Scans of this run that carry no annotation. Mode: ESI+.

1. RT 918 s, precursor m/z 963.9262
strong (>30%): 960.885 155.071
medium (5-30%): 961.891 961.388 960.386 431.193 345.154 327.144 259.118 255.124 241.108 173.082 169.086 156.074 69.033
weak (<5%): 517.228

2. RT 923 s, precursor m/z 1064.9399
strong (>30%): 1064.936
weak (<5%): 1062.442 155.070

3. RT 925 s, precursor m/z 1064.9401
strong (>30%): 1064.935
weak (<5%): 1062.938 1062.438 1061.934 1061.427 557.222 539.207 471.183 453.174 155.071

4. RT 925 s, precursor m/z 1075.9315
strong (>30%): 1075.925
medium (5-30%): 1073.418 1072.921
weak (<5%): 1074.419 1073.916 1072.418 1032.909 1032.406 946.868 946.374 903.852 647.229 561.193 475.157 453.173 389.119 367.137

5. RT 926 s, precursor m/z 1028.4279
strong (>30%): 1028.422
weak (<5%): 1026.927 1026.426 1025.928 1025.413 933.382 471.183 453.170 155.070

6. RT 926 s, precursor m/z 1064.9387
strong (>30%): 1064.935
weak (<5%): 1062.948 1062.446 1061.932 1061.427 625.249 557.220 539.209 471.183 453.171 155.071

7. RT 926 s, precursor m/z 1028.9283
strong (>30%): 1028.925
weak (<5%): 1026.942 1026.426 1025.922 1025.413 557.224 539.208 471.183 453.177 385.149 367.137 155.070

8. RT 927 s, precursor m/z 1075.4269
strong (>30%): 1075.423
medium (5-30%): 1073.914 1073.414 1072.919 1072.419
weak (<5%): 1039.915 1039.412 1032.915 1032.406 946.876 946.376 904.354 903.853 903.355 647.227 561.191 475.158 389.119 367.137

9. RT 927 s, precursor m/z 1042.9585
strong (>30%): 1039.916 241.107 155.070
medium (5-30%): 1042.955 1041.422 1040.919 1040.417 1039.414 517.227 431.191 413.180 345.155 327.144 259.117 173.081 156.073 69.034
weak (<5%): 242.111

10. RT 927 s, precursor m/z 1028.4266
strong (>30%): 1028.422
weak (<5%): 1026.423 1025.922 1025.411 557.221 539.210 471.183 467.188 453.172 385.147 367.136 155.070

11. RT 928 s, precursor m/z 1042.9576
strong (>30%): 1039.915 241.107 155.070
medium (5-30%): 1042.954 1041.421 1040.919 1040.417 1039.413 431.193 413.181 345.154 327.144 259.118 173.081 156.074 69.034
weak (<5%): 517.226 242.112

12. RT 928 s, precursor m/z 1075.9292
strong (>30%): 1075.926
medium (5-30%): 1074.414 1073.914 1073.417 1072.921
weak (<5%): 1072.417 1040.412 1039.917 1039.410 1032.402 946.876 946.367 904.356 903.856 903.353 561.190 475.156 389.118 367.136

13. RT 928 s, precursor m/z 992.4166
strong (>30%): 992.412
weak (<5%): 990.419 989.915 989.398 155.070

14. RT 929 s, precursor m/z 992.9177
strong (>30%): 992.914
weak (<5%): 990.419 989.914 989.401 471.184 453.172 385.150 381.149 155.071

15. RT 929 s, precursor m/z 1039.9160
strong (>30%): 1039.916 155.071
medium (5-30%): 1037.903 1037.410 1036.908 345.156 327.144 241.107 69.033
weak (<5%): 1038.406 1036.408 996.392 910.365 867.336 561.192 517.228 475.158 431.193 413.182 389.117 367.137 363.166 259.118 173.081

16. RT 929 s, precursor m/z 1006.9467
strong (>30%): 241.107 155.070
medium (5-30%): 1006.941 1004.909 1004.406 1003.905 1003.404 431.191 345.154 327.144 259.118 173.081 169.086 156.074 69.034
weak (<5%): 517.228 413.181 255.122 242.110

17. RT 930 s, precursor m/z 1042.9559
strong (>30%): 1040.917 1040.416 1039.913 1039.413 155.070
medium (5-30%): 1042.948 1041.422 431.190 345.154 327.143 259.118 241.107 173.081 156.074 69.034

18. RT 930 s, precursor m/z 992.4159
strong (>30%): 992.412
weak (<5%): 990.422 989.909 989.405 557.221 553.229 539.211 471.185 467.189 453.173 385.146 367.138 155.070 69.034

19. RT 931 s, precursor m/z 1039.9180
strong (>30%): 1039.915
medium (5-30%): 1037.906 1037.400 1036.911 155.071
weak (<5%): 1038.403 1036.415 1004.405 1003.908 1003.403 996.397 910.866 910.357 867.849 867.339 475.153 389.120 345.156 327.143 303.081 259.117 241.106 69.033

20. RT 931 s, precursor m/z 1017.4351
strong (>30%): 155.070
medium (5-30%): 1017.436 974.413 431.192 345.154 327.145 259.118 255.123 241.107 173.081 169.086 156.073 83.049 69.034
weak (<5%): 517.227

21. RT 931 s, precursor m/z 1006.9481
strong (>30%): 1004.907 1004.407 1003.904 1003.404 155.071
medium (5-30%): 1006.947 1005.410 431.188 345.155 327.144 259.118 242.112 241.107 173.081 169.087 156.075 69.033
weak (<5%): 255.124

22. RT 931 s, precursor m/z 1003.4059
strong (>30%): 1003.404
medium (5-30%): 1000.898 1000.406 241.108 155.071
weak (<5%): 1001.901 1001.394 960.891 960.387 874.352 831.332 475.158 389.119 345.154 327.144 259.116 173.080 69.034

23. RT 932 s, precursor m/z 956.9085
strong (>30%): 956.904
weak (<5%): 155.070

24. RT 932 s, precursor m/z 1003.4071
strong (>30%): 1003.404
medium (5-30%): 1001.397 155.070
weak (<5%): 1001.895 1000.904 1000.401 874.346 831.326 475.155 389.120 327.145 241.108

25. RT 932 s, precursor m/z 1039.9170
strong (>30%): 1039.918
medium (5-30%): 1038.405 1037.902 1037.400 1036.918 1004.414 1003.907 1003.403 155.071
weak (<5%): 910.357 867.339 259.118 241.107 69.033

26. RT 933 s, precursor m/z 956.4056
strong (>30%): 956.401
weak (<5%): 953.387

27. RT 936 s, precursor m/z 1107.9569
strong (>30%): 1107.954
weak (<5%): 1105.961 1105.458 1104.943 1104.445 241.107 155.070

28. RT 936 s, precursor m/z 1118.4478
strong (>30%): 1118.444
medium (5-30%): 1116.939 1116.438 1115.938 1115.436
weak (<5%): 989.387 946.371

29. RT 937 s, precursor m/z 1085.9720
strong (>30%): 241.108 155.070
medium (5-30%): 1085.967 1083.438 1082.937 431.191 345.155 327.145 259.118 173.081 156.074 69.034
weak (<5%): 1082.432 517.228 413.181

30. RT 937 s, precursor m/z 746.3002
strong (>30%): 746.299
medium (5-30%): 453.171 367.138 281.100 195.062

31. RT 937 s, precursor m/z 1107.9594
strong (>30%): 1107.953
weak (<5%): 1105.958 1105.455 1104.951 155.071

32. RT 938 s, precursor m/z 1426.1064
strong (>30%): 1108.456 1107.953 1107.451
medium (5-30%): 1109.460 1108.956

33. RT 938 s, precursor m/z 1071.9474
strong (>30%): 1071.943
weak (<5%): 1069.437 1068.935 433.380 155.070

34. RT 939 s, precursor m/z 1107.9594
strong (>30%): 1107.954
weak (<5%): 1105.449 1104.953 1104.441 155.071

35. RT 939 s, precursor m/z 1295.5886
strong (>30%): 1295.582 660.291 659.287
medium (5-30%): 978.437 977.938 977.434 661.295

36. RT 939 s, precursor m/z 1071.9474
strong (>30%): 1071.943
weak (<5%): 1068.937 155.070

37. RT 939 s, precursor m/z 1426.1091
strong (>30%): 1108.456 1107.954 1107.453
medium (5-30%): 1109.458 1108.958
weak (<5%): 1105.447

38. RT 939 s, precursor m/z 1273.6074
strong (>30%): 1273.601 638.309 637.306 581.243
medium (5-30%): 639.312 582.248

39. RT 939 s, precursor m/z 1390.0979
strong (>30%): 1072.446 1071.943 1071.442
medium (5-30%): 1073.445 1072.946

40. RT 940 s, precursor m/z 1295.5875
strong (>30%): 1295.582 660.291 659.287
medium (5-30%): 978.439 977.936 977.434 661.294

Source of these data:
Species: Burkholderia cenocepacia
Acquired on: impact II
This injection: strain: J2315; method: positive mode, impact II; medium: synthetic CF sputum medium (SCFM2); genotype: wild type
Project: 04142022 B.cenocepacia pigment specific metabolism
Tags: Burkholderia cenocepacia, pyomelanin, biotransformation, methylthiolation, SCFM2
